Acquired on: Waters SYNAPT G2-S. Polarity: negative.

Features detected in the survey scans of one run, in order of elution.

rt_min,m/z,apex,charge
4.11,352.823,5.0e2,-
4.11,507.144,4.9e2,-
4.11,271.047,4.5e2,-
4.11,391.148,4.3e2,-
4.11,333.154,3.0e2,-
4.13,311.112,3.1e3,-
4.13,401.179,1.5e3,-
4.13,347.133,9.4e2,-
4.13,605.109,8.1e2,-
4.13,280.118,4.0e2,-
4.13,415.195,3.9e2,-
4.13,241.108,3.8e2,-
4.13,259.155,3.6e2,-
4.15,216.909,3.6e3,-
4.15,399.163,9.3e2,-
4.15,196.098,8.0e2,-
4.15,350.997,7.4e2,-
4.15,477.100,6.3e2,1
4.15,543.038,3.7e2,-
4.15,332.837,3.0e2,-
4.15,281.138,3.0e2,-
4.16,418.206,2.0e3,-
4.16,184.098,1.6e3,-
4.16,186.114,9.1e2,-
4.16,475.085,7.2e2,-
4.16,228.124,7.1e2,-
4.16,411.076,5.0e2,-
4.16,577.047,4.1e2,-
4.16,516.172,3.5e2,-
4.16,514.070,3.2e2,-
4.18,389.143,2.2e3,-
4.18,375.164,8.3e2,-
4.18,479.078,7.3e2,-
4.18,383.168,6.8e2,-
4.18,193.035,6.4e2,-
4.18,491.079,5.4e2,-
4.20,266.103,2.6e3,-
4.20,305.123,1.4e3,-
4.20,297.096,1.2e3,-
4.20,239.129,8.5e2,-
4.20,199.097,7.0e2,-
4.20,346.131,6.4e2,-
4.20,281.102,5.6e2,-
4.20,429.173,4.6e2,-
4.20,425.072,4.5e2,-
4.20,299.055,3.2e2,-
4.22,263.128,3.6e3,-
4.22,109.029,3.1e3,-
4.22,587.102,1.9e3,1
4.22,219.138,1.4e3,-
4.22,139.076,1.0e3,-
4.22,405.212,7.0e2,-
4.22,201.113,6.7e2,-
4.22,325.091,5.5e2,-
4.22,332.115,5.2e2,-
4.22,519.147,3.7e2,-
4.24,214.108,2.7e3,-
4.24,377.180,1.0e3,-
4.24,129.092,5.7e2,-
4.24,136.012,3.8e2,-
4.24,297.169,3.7e2,-
4.24,489.099,3.3e2,-
4.26,137.024,2.1e3,-
4.26,173.082,1.6e3,-
4.26,251.128,1.5e3,-
4.26,405.173,5.4e2,-
4.26,481.132,5.3e2,-
4.26,265.143,4.4e2,-
4.26,449.198,3.9e2,-
4.26,256.972,3.3e2,-
4.28,428.191,8.7e2,-
4.28,371.169,8.2e2,-
4.28,243.123,7.6e2,-
4.28,399.127,6.2e2,-
4.28,278.104,6.0e2,-
4.28,314.031,4.0e2,-
4.28,691.182,3.6e2,-
4.28,349.184,3.6e2,-
4.30,194.082,3.5e3,1
4.30,389.143,2.1e3,1
4.30,184.098,1.0e3,-
4.30,593.052,6.8e2,-
4.30,262.068,5.3e2,-
4.31,311.055,1.6e3,-
4.31,268.037,1.0e3,-
4.31,637.041,6.1e2,-
4.31,347.170,4.7e2,-
4.31,314.058,3.4e2,-
4.31,254.103,3.2e2,-
4.33,483.150,4.1e3,1
4.33,903.283,3.8e3,1
4.33,453.172,2.9e3,-
4.33,361.148,2.4e3,-
4.33,268.155,1.5e3,-
4.33,171.103,1.5e3,-
4.33,625.080,7.7e2,-
4.33,619.064,7.6e2,-
4.33,373.146,7.2e2,-
4.33,359.168,6.9e2,-
4.33,485.108,6.9e2,-
4.33,399.163,5.0e2,-
4.33,607.125,4.9e2,1
4.33,567.099,4.7e2,1
4.33,536.062,4.5e2,-
4.33,515.142,4.3e2,-
4.33,289.165,4.3e2,-
4.35,433.111,2.0e3,-
4.35,793.353,1.8e3,-
4.35,254.139,1.3e3,1
4.35,521.104,9.9e2,-
4.35,259.108,4.1e2,-
4.35,527.116,3.8e2,-
4.35,153.092,3.4e2,-
4.36,522.197,1.4e3,1
4.36,345.154,7.5e2,1
4.38,345.117,3.3e3,1
4.38,277.128,2.2e3,-
4.38,135.009,2.0e3,-
4.38,387.164,1.3e3,-
4.38,227.129,4.8e2,-
4.38,433.206,3.8e2,-
4.40,270.134,4.0e3,1
4.40,385.148,1.3e3,1
4.40,284.149,1.3e3,-
4.40,309.061,9.8e2,-
4.40,347.134,8.2e2,-
4.40,236.091,6.4e2,-
4.40,193.036,4.3e2,-
4.40,426.119,4.1e2,-
4.40,485.165,3.4e2,-
4.40,351.991,3.2e2,-
4.43,321.153,3.8e3,-
4.43,380.173,3.0e3,1
4.43,269.139,1.3e3,-
4.43,485.158,1.2e3,-
4.43,327.108,8.9e2,-
4.43,489.065,7.8e2,-
4.43,459.090,7.5e2,1
4.43,260.989,6.2e2,-
4.43,529.130,6.1e2,-
4.43,277.164,3.7e2,-
4.43,465.193,3.6e2,-
4.44,449.105,1.6e3,1
4.44,306.136,1.0e3,-
4.44,547.070,7.9e2,-
4.44,245.139,7.9e2,-
4.44,254.856,6.6e2,-
4.44,373.185,6.4e2,-
4.44,529.135,6.0e2,-
4.44,223.061,4.8e2,-
4.44,363.164,3.6e2,-
4.44,292.081,3.4e2,-
4.46,231.123,6.4e2,-
4.46,265.143,6.1e2,-
4.46,334.131,3.1e2,-
4.48,203.129,4.2e3,-
4.48,435.220,2.8e3,1
4.48,254.103,1.7e3,-
4.48,194.046,1.0e3,-
4.48,223.098,5.5e2,-
4.48,656.295,4.9e2,2
4.48,323.078,4.7e2,-
4.48,155.023,4.3e2,-
4.48,260.872,3.8e2,-
4.48,285.169,3.7e2,-
4.48,463.121,3.5e2,-
4.48,352.821,3.3e2,-
4.48,633.288,3.3e2,-
4.50,230.140,1.8e3,-
4.50,185.118,1.2e3,-
4.50,283.118,1.1e3,-
4.50,387.199,7.1e2,-
4.50,425.143,4.8e2,-
4.50,150.056,4.8e2,-
4.50,461.200,4.3e2,-
4.50,299.185,3.1e2,-
4.51,241.145,1.1e3,-
4.51,371.131,3.5e2,-
4.51,449.145,3.0e2,-
4.53,269.139,5.1e3,1
4.53,273.170,2.8e3,1
4.53,237.124,8.1e2,-
4.53,301.147,4.6e2,-
4.53,381.129,4.4e2,-
4.53,418.207,4.0e2,-
4.53,358.132,2.9e2,-
4.55,473.069,2.1e3,1
4.55,243.123,2.0e3,1
4.55,155.108,8.7e2,-
4.55,502.034,7.8e2,-
4.55,427.195,7.3e2,-
4.55,336.857,5.9e2,-
4.55,450.072,5.6e2,-
4.55,373.148,5.6e2,-
4.55,567.072,5.5e2,-
4.55,524.021,4.5e2,-
4.55,570.274,3.8e2,-
4.55,403.195,3.5e2,-
4.55,345.158,3.1e2,-
4.55,554.100,3.0e2,-
